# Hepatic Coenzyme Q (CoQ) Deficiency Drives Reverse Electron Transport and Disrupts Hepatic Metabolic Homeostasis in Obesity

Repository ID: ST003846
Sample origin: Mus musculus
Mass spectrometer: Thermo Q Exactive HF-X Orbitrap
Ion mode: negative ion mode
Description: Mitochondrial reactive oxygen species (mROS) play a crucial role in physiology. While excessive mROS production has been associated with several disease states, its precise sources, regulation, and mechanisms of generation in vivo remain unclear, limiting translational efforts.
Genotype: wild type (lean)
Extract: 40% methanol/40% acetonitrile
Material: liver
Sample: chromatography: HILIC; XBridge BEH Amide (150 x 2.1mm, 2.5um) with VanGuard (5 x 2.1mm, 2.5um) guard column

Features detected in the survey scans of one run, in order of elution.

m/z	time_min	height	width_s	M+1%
119.947	2.80	2.9e4	10	-
132.924	2.80	2.5e4	19	-
101.061	2.83	1.9e5	26	-
356.965	2.83	2.2e4	6	-
198.892	2.83	2.1e4	4	-
232.951	2.83	2.0e4	10	-
121.030	2.85	1.5e5	38	-
121.004	2.85	5.9e4	90	-
185.043	2.85	3.2e4	7	-
222.937	2.85	3.1e4	10	-
163.908	2.85	3.0e4	45	-
74.962	2.85	2.8e4	8	-
152.002	2.85	2.7e4	8	-
132.813	2.85	2.5e4	29	-
112.923	2.87	2.1e5	5	-
157.872	2.87	1.1e5	22	-
290.945	2.87	7.5e4	26	-
134.837	2.87	6.2e4	12	-
87.045	2.87	5.7e4	19	-
132.840	2.87	5.5e4	12	-
180.926	2.87	2.2e4	8	-
161.009	2.87	2.1e4	13	-
818.594	2.87	2.0e4	11	-
216.945	2.87	1.9e4	16	-
480.104	2.89	6.6e4	7	-
159.870	2.89	4.5e4	13	-
157.871	2.89	4.0e4	15	-
351.218	2.89	3.7e4	10	27
180.942	2.89	3.3e4	11	-
511.255	2.89	3.0e4	14	-
182.922	2.89	2.5e4	8	-
76.970	2.92	8.7e4	7	-
315.026	2.92	6.4e4	7	-
214.996	2.92	6.4e4	7	-
193.014	2.92	4.6e4	4	-
221.030	2.92	3.0e4	15	-
134.923	2.92	2.7e4	21	-
194.046	2.92	2.4e4	5	-
126.987	2.92	2.3e4	7	-
239.040	2.94	2.1e5	7	-
300.040	2.94	1.6e5	8	8
261.022	2.94	5.8e4	5	-
397.029	2.94	5.1e4	7	-
321.043	2.94	5.0e4	5	-
158.034	2.94	4.4e4	5	-
254.935	2.94	3.9e4	5	-
343.025	2.94	3.1e4	5	-
284.983	2.94	3.1e4	5	-
337.008	2.94	2.7e4	5	-
136.833	2.94	2.5e4	51	-
419.011	2.94	2.4e4	5	-
301.014	2.94	2.1e4	5	-
221.105	2.94	2.0e4	92	-
122.976	2.94	1.9e4	8	-
144.013	2.96	1.9e4	7	-
100.023	2.99	3.2e4	8	-
233.030	3.01	5.7e4	30	-
105.955	3.01	5.3e4	16	-
208.935	3.01	5.0e4	14	-
181.917	3.01	3.0e4	8	-
236.992	3.01	1.9e4	34	-
132.924	3.01	1.9e4	23	-
134.973	3.01	1.8e4	32	-
204.971	3.03	9.1e4	14	-
182.922	3.03	3.9e4	12	-
217.062	3.03	2.0e4	11	-
101.061	3.06	2.0e5	13	-
160.908	3.06	8.6e4	33	-
236.005	3.06	5.4e4	21	-
218.999	3.06	3.9e4	87	-
251.839	3.06	3.7e4	30	-
456.995	3.06	3.5e4	37	-
346.929	3.06	3.2e4	33	-
254.961	3.06	3.1e4	34	-
140.957	3.06	2.3e4	16	-
182.940	3.06	2.0e4	33	-
392.938	3.06	1.8e4	12	-
398.954	3.06	1.7e4	16	-
249.841	3.08	2.0e5	30	-
194.906	3.08	1.9e5	55	-
256.996	3.08	1.5e5	36	-
246.981	3.08	1.3e5	28	-
254.015	3.08	1.1e5	36	-
176.984	3.08	1.0e5	36	-
136.967	3.08	8.4e4	21	-
322.967	3.08	6.4e4	34	-
263.013	3.08	5.4e4	33	-
141.048	3.08	5.1e4	9	-
116.918	3.08	4.8e4	34	-
180.943	3.08	4.8e4	21	-
270.942	3.08	4.8e4	30	-
463.012	3.08	4.2e4	30	-
162.960	3.08	3.2e4	28	-
486.974	3.08	3.1e4	30	-
310.935	3.08	2.8e4	27	-
228.932	3.08	2.7e4	26	-
84.009	3.08	2.0e4	26	-
178.944	3.10	1.5e5	34	-
121.030	3.10	1.4e5	35	-
181.010	3.10	1.4e5	36	8
114.920	3.10	1.0e5	33	-
338.999	3.10	1.0e5	29	11
204.971	3.10	8.5e4	19	-
219.007	3.10	6.8e4	89	-
286.974	3.10	5.5e4	26	-
404.971	3.10	4.8e4	28	-
127.001	3.10	4.8e4	41	-
240.964	3.10	4.7e4	29	-
117.929	3.10	4.6e4	38	-
362.960	3.10	4.2e4	26	-
182.922	3.10	4.1e4	12	-
252.970	3.10	3.0e4	36	-
352.946	3.10	2.7e4	29	-
236.879	3.10	2.6e4	23	-
428.932	3.10	2.5e4	26	-
304.918	3.10	2.4e4	30	-
180.813	3.10	2.3e4	17	-
258.026	3.10	1.9e4	34	-
94.975	3.10	1.8e4	34	-
386.921	3.10	1.8e4	26	-
434.949	3.10	1.8e4	31	-
76.970	3.12	1.2e5	15	-
276.036	3.12	2.8e4	30	-
98.907	3.12	2.6e4	27	-
141.078	3.12	2.2e4	20	-
141.048	3.14	3.7e4	4	-
188.940	3.14	3.3e4	28	-
132.897	3.14	2.6e4	5	-
144.976	3.14	2.4e4	23	-
253.773	3.14	2.0e4	23	-
349.202	3.16	4.6e4	11	18
332.660	3.16	2.2e4	31	-
224.023	3.16	1.8e4	34	-
132.013	3.16	1.7e4	8	-
134.838	3.18	3.0e4	16	-
143.916	3.22	2.2e4	26	-
140.986	3.24	4.2e4	7	-
330.663	3.24	1.9e4	27	-
162.042	3.26	5.0e4	8	-
331.192	3.26	3.3e4	10	-
141.048	3.26	3.2e4	10	-
216.924	3.26	2.7e4	23	-
158.910	3.28	1.9e5	10	3
101.061	3.28	1.8e5	35	-
114.921	3.28	1.4e5	34	-
179.919	3.28	1.3e5	28	-
156.991	3.28	1.1e5	93	-
143.021	3.28	9.4e4	94	-
374.992	3.28	8.9e4	39	-
132.982	3.28	8.0e4	36	-
138.965	3.28	5.2e4	28	-
280.957	3.28	5.1e4	26	-
193.072	3.28	2.7e4	7	-
414.985	3.28	2.7e4	34	-
332.982	3.28	2.7e4	38	-
368.977	3.28	2.6e4	26	-
444.963	3.28	2.5e4	26	-
283.029	3.28	2.3e4	12	-
258.987	3.28	1.8e4	17	-
182.955	3.31	1.3e5	34	-
180.924	3.31	1.3e5	37	-
381.009	3.31	1.3e5	37	13
305.023	3.31	1.1e5	41	-
181.917	3.31	5.5e4	23	-
328.984	3.31	5.3e4	27	-
345.016	3.31	4.8e4	26	-
421.002	3.31	4.7e4	26	-
273.886	3.31	4.5e4	26	-
253.093	3.31	4.3e4	7	-
387.026	3.31	4.0e4	65	-
100.986	3.31	2.7e4	27	-
116.900	3.31	2.4e4	26	-
139.916	3.31	2.0e4	15	-
349.077	3.31	2.0e4	7	-
76.970	3.33	1.3e5	13	-
180.943	3.33	5.3e4	10	-
140.986	3.33	4.9e4	17	-
232.979	3.33	4.3e4	30	-
174.955	3.33	3.8e4	35	-
96.976	3.33	3.4e4	27	-
132.840	3.33	3.3e4	73	-
201.855	3.33	2.9e4	30	23
333.207	3.33	2.7e4	8	-
410.987	3.33	2.3e4	38	-
184.919	3.33	2.3e4	26	-
216.945	3.33	2.0e4	48	-
80.965	3.33	1.9e4	6	-
175.025	3.35	2.9e4	7	-
130.051	3.35	1.8e4	7	-
90.028	3.35	1.8e4	7	-
149.108	3.38	6.7e4	27	-
137.918	3.38	4.5e4	23	-
182.922	3.38	3.9e4	12	-
428.112	3.40	2.3e4	9	-
188.093	3.40	2.2e4	10	-
286.819	3.42	4.2e4	6	-
275.013	3.42	3.0e4	6	-
88.994	3.44	8.4e4	5	-
301.898	3.44	6.4e4	15	-
268.996	3.44	4.6e4	17	-
281.052	3.44	3.5e4	12	-
284.821	3.44	3.3e4	9	-
88.987	3.44	2.8e4	6	-
280.067	3.44	2.8e4	6	-
89.060	3.44	2.1e4	12	-
231.036	3.44	1.8e4	10	-
146.966	3.44	1.8e4	41	-
210.967	3.46	1.2e5	14	-
253.031	3.46	9.4e4	14	-
171.947	3.46	8.0e4	15	-
146.983	3.46	7.6e4	15	-
89.038	3.46	5.4e4	9	-
88.817	3.46	4.6e4	9	-
365.044	3.46	4.1e4	12	-
89.012	3.46	4.1e4	9	-
193.010	3.46	3.8e4	15	-
307.002	3.46	3.6e4	12	-
205.003	3.46	3.5e4	15	-
221.004	3.46	3.0e4	9	-
142.933	3.46	2.0e4	12	-
238.985	3.46	1.8e4	10	-
87.009	3.48	1.8e5	10	-
243.968	3.48	1.5e5	9	-
241.031	3.48	1.3e5	10	-
209.929	3.48	9.6e4	12	-
283.041	3.48	8.6e4	10	-
186.993	3.48	8.4e4	12	-
335.034	3.48	6.3e4	13	-
174.002	3.48	5.6e4	14	-
212.966	3.48	5.4e4	14	-
99.926	3.48	4.7e4	8	-
417.037	3.48	3.6e4	12	-
173.007	3.48	3.3e4	20	-
531.062	3.48	2.9e4	7	-
523.033	3.48	2.8e4	10	-
185.012	3.48	2.7e4	13	-
281.849	3.48	2.6e4	13	-
405.003	3.48	2.5e4	12	-
115.021	3.48	2.2e4	8	-
329.911	3.50	1.9e5	10	-
177.957	3.50	1.8e5	13	-
307.035	3.50	1.6e5	7	-
329.017	3.50	1.6e5	13	-
279.851	3.50	1.5e5	13	-
389.038	3.50	1.4e5	9	-
331.909	3.50	1.4e5	10	-
186.046	3.50	1.1e5	7	-
359.027	3.50	9.9e4	12	-
179.056	3.50	8.9e4	8	-
419.049	3.50	6.9e4	7	-
411.020	3.50	6.8e4	15	-
425.065	3.50	6.2e4	7	-
395.055	3.50	5.9e4	8	-
501.052	3.50	5.5e4	7	-
211.928	3.50	4.8e4	12	-
471.041	3.50	4.5e4	10	-
350.999	3.50	3.7e4	17	-
235.014	3.50	3.7e4	9	-
553.043	3.50	3.4e4	9	-
419.016	3.50	3.4e4	9	-
447.047	3.50	3.3e4	9	-
333.907	3.50	3.1e4	10	-
245.002	3.50	3.0e4	10	-
263.041	3.50	3.0e4	10	-
148.991	3.50	2.7e4	12	-
353.044	3.50	2.5e4	9	-
244.968	3.50	2.3e4	7	-
298.990	3.50	2.3e4	8	-
148.980	3.50	2.3e4	15	-
248.925	3.52	1.6e5	7	-
250.922	3.52	9.3e4	7	-
87.045	3.52	8.7e4	116	-
179.955	3.52	8.0e4	12	-
441.031	3.52	6.3e4	10	-
89.233	3.52	4.0e4	9	-
215.054	3.52	3.3e4	9	-
323.034	3.52	2.8e4	10	-
320.988	3.52	1.8e4	12	-
89.040	3.55	1.2e5	5	-
299.900	3.55	7.5e4	15	-
185.043	3.55	3.9e4	9	-
89.057	3.55	2.8e4	12	-
252.920	3.55	2.7e4	5	-
389.006	3.55	1.9e4	12	-
440.998	3.55	1.9e4	7	-
211.020	3.57	8.0e4	17	-
493.023	3.57	2.7e4	15	-
276.992	3.57	2.5e4	15	-
262.990	3.57	1.9e4	17	-
233.002	3.57	1.8e4	18	-
226.985	3.57	1.8e4	15	-
298.974	3.57	1.7e4	14	-
288.817	3.59	2.5e4	17	-
433.002	3.59	2.1e4	6	-
234.981	3.59	2.0e4	6	-
316.984	3.59	1.8e4	9	-
180.942	3.61	6.2e4	5	-
164.929	3.61	2.3e4	75	-
358.995	3.61	2.1e4	17	-
357.016	3.61	1.9e4	15	-
182.922	3.63	4.6e4	19	-
253.093	3.63	3.6e4	8	-
416.976	3.63	1.8e4	38	-
199.038	3.65	4.2e4	8	-
201.035	3.65	1.7e4	5	-
130.051	3.68	1.5e5	8	-
88.041	3.68	4.2e4	8	-
242.078	3.70	9.2e4	8	-
280.915	3.72	2.9e4	8	-
183.016	3.74	1.7e5	8	6
374.992	3.74	6.6e4	40	-
322.967	3.74	5.8e4	44	-
185.043	3.74	5.7e4	8	-
421.002	3.74	4.7e4	29	-
285.086	3.74	4.0e4	8	-
332.982	3.74	2.1e4	40	-
307.068	3.74	1.9e4	6	-
302.055	3.76	6.7e4	8	-
158.910	3.88	1.9e5	20	-
180.924	3.88	1.4e5	41	5
136.967	3.88	1.1e5	40	-
137.918	3.88	6.3e4	38	-
116.918	3.88	5.4e4	38	-
147.045	3.88	4.4e4	9	-
204.064	3.88	4.4e4	9	-
92.977	3.88	4.1e4	80	-
251.839	3.88	3.1e4	41	-
322.061	3.88	3.0e4	9	-
328.078	3.88	2.4e4	9	-
233.078	3.88	2.4e4	8	-
332.660	3.88	2.3e4	19	-
143.046	3.88	2.2e4	8	-
94.975	3.88	2.1e4	31	-
286.067	3.88	2.0e4	8	-
141.079	3.88	1.9e4	27	-
248.054	3.88	1.9e4	8	-
404.064	3.88	1.8e4	6	-
222.030	3.88	1.8e4	9	-
249.841	3.90	1.8e5	38	-
114.921	3.90	1.5e5	38	-
182.955	3.90	1.5e5	43	-
178.944	3.90	1.4e5	41	-
114.920	3.90	1.1e5	37	-
238.757	3.90	7.2e4	29	-
138.965	3.90	4.9e4	41	-
404.971	3.90	4.4e4	41	-
135.929	3.90	2.7e4	40	-
139.916	3.90	2.5e4	37	-
256.809	3.90	2.3e4	21	-
184.919	3.90	2.0e4	44	-
239.970	3.90	1.9e4	43	-
179.919	3.92	1.4e5	41	-
256.996	3.92	1.3e5	44	10
173.958	3.92	7.9e4	48	-
180.943	3.92	5.6e4	20	-
254.961	3.92	3.6e4	41	-
335.135	3.92	3.1e4	7	-
216.924	3.92	2.7e4	38	-
252.970	3.92	2.7e4	45	-
330.663	3.92	2.7e4	12	-
255.770	3.92	2.3e4	16	-
456.995	3.92	2.3e4	39	-
334.658	3.92	2.1e4	8	-
254.811	3.92	2.1e4	35	-
258.987	3.92	1.9e4	40	-
155.947	3.92	1.9e4	48	-
414.985	3.92	1.8e4	36	-
153.031	3.94	2.6e4	9	-
444.963	3.94	2.2e4	43	-
195.045	3.97	6.5e4	7	-
140.987	3.97	4.4e4	21	-
149.046	3.97	3.0e4	11	-
154.948	3.99	1.8e5	51	-
338.999	3.99	9.4e4	40	-
116.973	3.99	6.2e4	40	-
328.984	3.99	6.1e4	44	-
263.013	3.99	5.4e4	41	-
345.016	3.99	4.6e4	40	-
362.960	3.99	3.8e4	43	-
282.084	3.99	3.3e4	7	-
111.020	3.99	3.2e4	9	-
156.001	3.99	2.8e4	113	-
155.010	3.99	2.6e4	8	-
328.045	3.99	1.9e4	7	-
248.847	3.99	1.8e4	52	-
76.970	4.01	1.5e5	23	-
118.970	4.01	2.1e4	44	-
152.996	4.03	5.7e4	6	-
160.062	4.06	2.1e5	8	6
232.979	4.06	5.0e4	48	-
164.058	4.06	2.0e4	9	-
294.094	4.08	4.5e4	9	-
132.841	4.08	2.6e4	24	-
170.080	4.10	7.3e4	12	-
288.077	4.10	7.0e4	9	-
283.164	4.10	5.7e4	8	-
174.955	4.10	4.9e4	31	-
173.009	4.10	4.5e4	7	-
252.083	4.10	3.7e4	11	-
370.080	4.10	3.1e4	9	-
